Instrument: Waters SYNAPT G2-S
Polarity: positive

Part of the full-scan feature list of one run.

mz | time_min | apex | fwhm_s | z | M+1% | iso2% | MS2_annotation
162.076 | 12.69 | 1.7e4 | 17 | - | - | - |
145.050 | 12.69 | 1.6e4 | 14 | - | - | - |
324.128 | 12.69 | 1.5e4 | 17 | - | - | - |
797.189 | 12.69 | 1.3e4 | 14 | 1 | 34 | - |
633.268 | 12.69 | 1.3e4 | 12 | - | - | - |
813.164 | 12.69 | 1.3e4 | 14 | 1 | 20 | - |
163.060 | 12.69 | 1.0e4 | 17 | - | - | - |
342.138 | 12.69 | 9.4e3 | 17 | - | - | - |
615.259 | 12.69 | 9.3e3 | 17 | - | - | - |
144.065 | 12.69 | 8.7e3 | 17 | - | - | - |
379.103 | 12.69 | 7.6e3 | 17 | - | - | - |
468.169 | 12.69 | 6.9e3 | 17 | - | - | - |
232.140 | 12.69 | 6.6e3 | 17 | - | - | - |
613.157 | 12.75 | 6.4e6 | 14 | 1 | 28 | 14 |
484.114 | 12.75 | 1.2e6 | 14 | 1 | 17 | 9 |
527.156 | 12.75 | 8.8e5 | 21 | 1 | 17 | 4 |
543.130 | 12.75 | 7.3e5 | 17 | 1 | 18 | 9 |
355.073 | 12.75 | 4.4e5 | 14 | 1 | 11 | 8 |
538.124 | 12.75 | 1.6e5 | 14 | - | - | - | C18H28N5O10S2+
307.082 | 12.75 | 1.4e5 | 14 | 2 | 26 | - |
130.050 | 12.75 | 9.7e4 | 14 | - | - | - |
409.083 | 12.75 | 8.4e4 | 14 | - | - | - |
231.043 | 12.75 | 5.7e4 | 14 | - | - | - |
308.087 | 12.75 | 5.0e4 | 14 | - | - | - |
298.569 | 12.75 | 3.2e4 | 14 | - | - | - |
275.566 | 12.75 | 2.6e4 | 14 | - | - | - |
550.124 | 12.75 | 1.8e4 | 17 | 1 | 24 | - |
257.076 | 12.75 | 1.8e4 | 14 | - | - | - |
243.043 | 12.75 | 1.6e4 | 14 | - | - | - |
177.033 | 12.75 | 1.4e4 | 17 | - | - | - |
179.048 | 12.75 | 1.3e4 | 14 | - | - | - |
421.083 | 12.75 | 1.0e4 | 14 | - | - | - |
828.226 | 12.75 | 7.9e3 | 22 | 2 | 86 | - |
742.196 | 12.83 | 1.6e4 | 21 | 1 | 36 | - |
180.087 | 12.83 | 1.4e4 | 25 | - | - | - |
508.000 | 12.96 | 1.6e4 | 35 | - | - | - |
771.261 | 13.10 | 9.3e3 | 12 | - | - | - |
329.192 | 13.18 | 1.6e4 | 17 | - | - | - |
795.283 | 13.18 | 1.0e4 | 14 | - | - | - |
232.036 | 13.18 | 9.9e3 | 21 | - | - | - |
184.073 | 13.25 | 1.4e6 | 17 | 1 | 4 | 1 | C5H15NO4P+
125.000 | 13.25 | 8.4e4 | 12 | - | - | - |
104.107 | 13.25 | 4.5e4 | 17 | - | - | - |
222.029 | 13.25 | 3.1e4 | 12 | - | - | - |
206.055 | 13.25 | 1.9e4 | 12 | - | - | - |
262.050 | 13.25 | 1.4e4 | 12 | - | - | - |
146.981 | 13.25 | 1.1e4 | 12 | - | - | - |
162.955 | 13.25 | 9.0e3 | 12 | - | - | - |
295.149 | 13.33 | 7.9e3 | 26 | - | - | - |
250.093 | 13.39 | 1.2e4 | 17 | - | - | - |
542.145 | 13.45 | 4.4e4 | 16 | - | - | - |
504.189 | 13.45 | 2.2e4 | 16 | - | - | - |
526.171 | 13.45 | 1.9e4 | 16 | - | - | - |
486.179 | 13.45 | 6.4e3 | 17 | - | - | - |
467.071 | 13.54 | 1.2e4 | 67 | - | - | - |
473.141 | 13.60 | 1.1e4 | 67 | 1 | 27 | - |
746.208 | 13.83 | 1.2e4 | 25 | - | - | - |
730.233 | 13.83 | 6.8e3 | 21 | - | - | - |
666.241 | 13.95 | 2.0e5 | 12 | 1 | 24 | - |
704.197 | 13.95 | 1.3e5 | 12 | - | - | - |
688.223 | 13.95 | 6.9e4 | 12 | - | - | - |
648.230 | 13.95 | 4.8e4 | 12 | - | - | - |
325.111 | 13.95 | 1.6e4 | 16 | - | - | - |
705.181 | 14.03 | 1.4e6 | 17 | 1 | 23 | 12 |
689.207 | 14.03 | 9.0e5 | 17 | 1 | 23 | 6 |
839.350 | 14.09 | 1.9e4 | 21 | - | - | - |
799.620 | 14.09 | 1.5e4 | 26 | - | - | - |
839.451 | 14.09 | 1.3e4 | 21 | - | - | - |
839.605 | 14.09 | 1.3e4 | 12 | - | - | - |
839.402 | 14.09 | 1.2e4 | 17 | 1 | 64 | 29 |
763.184 | 14.09 | 1.0e4 | 26 | - | - | - |
799.479 | 14.09 | 1.0e4 | 17 | - | - | - |
763.270 | 14.09 | 1.0e4 | 42 | - | - | - |
799.575 | 14.09 | 1.0e4 | 30 | - | - | - |
763.141 | 14.09 | 9.6e3 | 30 | - | - | - |
799.376 | 14.09 | 7.2e3 | 12 | - | - | - |
839.258 | 14.09 | 6.9e3 | 21 | - | - | - |
616.090 | 14.38 | 4.2e4 | 169 | 1 | 47 | 11 |
615.086 | 14.59 | 1.4e5 | 174 | - | - | - |
704.197 | 14.59 | 3.4e4 | 17 | - | - | - |
666.241 | 14.59 | 2.9e4 | 17 | - | - | - |
688.222 | 14.59 | 1.4e4 | 22 | - | - | - |
828.084 | 14.59 | 1.4e4 | 17 | 2 | 53 | - |
827.917 | 14.59 | 9.3e3 | 17 | 3 | 165 | - |
239.113 | 14.67 | 9.4e3 | 56 | - | - | - |
298.186 | 14.67 | 9.2e3 | 52 | - | - | - |
828.293 | 14.88 | 3.9e4 | 17 | 1 | 34 | 7 |
792.071 | 15.02 | 7.7e3 | 17 | 3 | 74 | - |
266.159 | 15.02 | 6.8e3 | 17 | - | - | - |
404.173 | 15.02 | 6.7e3 | 21 | - | - | - |
791.906 | 15.08 | 6.6e3 | 17 | 3 | 130 | - |
172.108 | 15.17 | 7.7e3 | 21 | - | - | - |
594.157 | 15.37 | 4.4e5 | 194 | 1 | 29 | 6 |
577.131 | 15.37 | 4.3e5 | 210 | 1 | 28 | 6 |
203.150 | 15.37 | 1.7e5 | 26 | 1 | 8 | 1 |
832.236 | 15.37 | 5.5e4 | 221 | 1 | 80 | 67 |
158.128 | 15.37 | 1.2e4 | 26 | 1 | 10 | - |
116.070 | 15.37 | 1.1e4 | 29 | - | - | - |
429.116 | 15.71 | 1.7e5 | 155 | - | - | - | C22H21O9+
451.097 | 15.71 | 1.1e4 | 216 | 1 | 24 | - |
822.750 | 15.86 | 6.3e3 | 21 | 1 | 49 | - |
355.069 | 15.92 | 2.5e4 | 222 | 1 | 34 | 22 |
385.090 | 16.00 | 3.7e4 | 200 | 1 | 20 | 5 | C20H17O8+
341.017 | 16.00 | 1.1e4 | 217 | - | - | - |
429.086 | 16.00 | 9.8e3 | 193 | 1 | 41 | 33 |
399.106 | 16.00 | 7.7e3 | 205 | 1 | 23 | - |
430.119 | 16.06 | 3.5e4 | 164 | 1 | 19 | - |
824.765 | 16.06 | 6.6e3 | 34 | 1 | 52 | 11 |
473.142 | 16.14 | 2.9e4 | 192 | - | - | - |
676.235 | 16.34 | 1.6e5 | 285 | 1 | 35 | 10 |
659.209 | 16.34 | 1.3e5 | 281 | 1 | 35 | 8 |
621.157 | 16.34 | 9.2e4 | 259 | 1 | 32 | - |
703.235 | 16.34 | 4.9e4 | 260 | 1 | 36 | - |
758.313 | 16.34 | 4.7e4 | 319 | 1 | 44 | 12 |
193.049 | 16.34 | 3.3e4 | 252 | - | - | - |
511.193 | 16.34 | 2.7e4 | 231 | 1 | 30 | 7 |
237.075 | 16.34 | 2.3e4 | 255 | - | - | - |
741.286 | 16.34 | 2.1e4 | 365 | 1 | 45 | 15 |
813.199 | 16.34 | 2.0e4 | 280 | - | - | - |
207.065 | 16.34 | 1.6e4 | 264 | 1 | 13 | - |
493.183 | 16.34 | 1.5e4 | 290 | 1 | 30 | - |
301.142 | 16.34 | 1.4e4 | 290 | - | - | - |
641.198 | 16.34 | 1.2e4 | 294 | 1 | 32 | - |
149.023 | 16.34 | 1.1e4 | 214 | - | - | - |
591.146 | 16.34 | 1.1e4 | 273 | 1 | 33 | - |
830.226 | 16.34 | 1.1e4 | 281 | 1 | 40 | - |
785.313 | 16.34 | 1.1e4 | 264 | 1 | 55 | 22 |
663.450 | 16.34 | 7.6e3 | 176 | 1 | 49 | 15 |
720.261 | 16.34 | 7.4e3 | 276 | - | - | - |
474.145 | 16.34 | 7.1e3 | 188 | 1 | 26 | - |
415.035 | 16.69 | 7.2e3 | 226 | 1 | 39 | 31 |
281.050 | 16.77 | 1.9e4 | 231 | - | - | - |
623.163 | 16.77 | 7.3e3 | 222 | 1 | 20 | - |
759.215 | 16.83 | 5.5e4 | 285 | - | - | - |
673.224 | 16.83 | 9.0e3 | 261 | - | - | - |
688.197 | 16.83 | 8.3e3 | 209 | - | - | - |
814.202 | 16.89 | 8.3e3 | 238 | 1 | 34 | 9 |
209.153 | 16.89 | 8.2e3 | 240 | 1 | 19 | - |
537.163 | 16.98 | 1.0e4 | 209 | - | - | - |
758.218 | 17.04 | 6.5e4 | 218 | - | - | - |
762.215 | 17.04 | 8.8e3 | 226 | - | - | - |
538.161 | 17.04 | 7.7e3 | 209 | - | - | - |
503.105 | 17.12 | 6.4e3 | 247 | - | - | - |
638.183 | 17.18 | 8.4e3 | 273 | - | - | - |
194.154 | 17.18 | 7.0e3 | 256 | 1 | 18 | - |
610.181 | 17.26 | 9.3e4 | 209 | 1 | 54 | 39 |
684.199 | 17.26 | 8.7e4 | 218 | 1 | 68 | 49 |
760.215 | 17.26 | 4.2e4 | 251 | 1 | 47 | - |
226.180 | 17.26 | 1.0e4 | 247 | 1 | 18 | - |
536.162 | 17.32 | 2.1e4 | 200 | - | - | - |
771.179 | 18.10 | 7.9e3 | 323 | - | - | - |
741.190 | 19.22 | 1.5e4 | 391 | - | - | - |
781.246 | 19.22 | 6.3e3 | 168 | - | - | - |
823.269 | 19.28 | 6.4e3 | 197 | - | - | - |
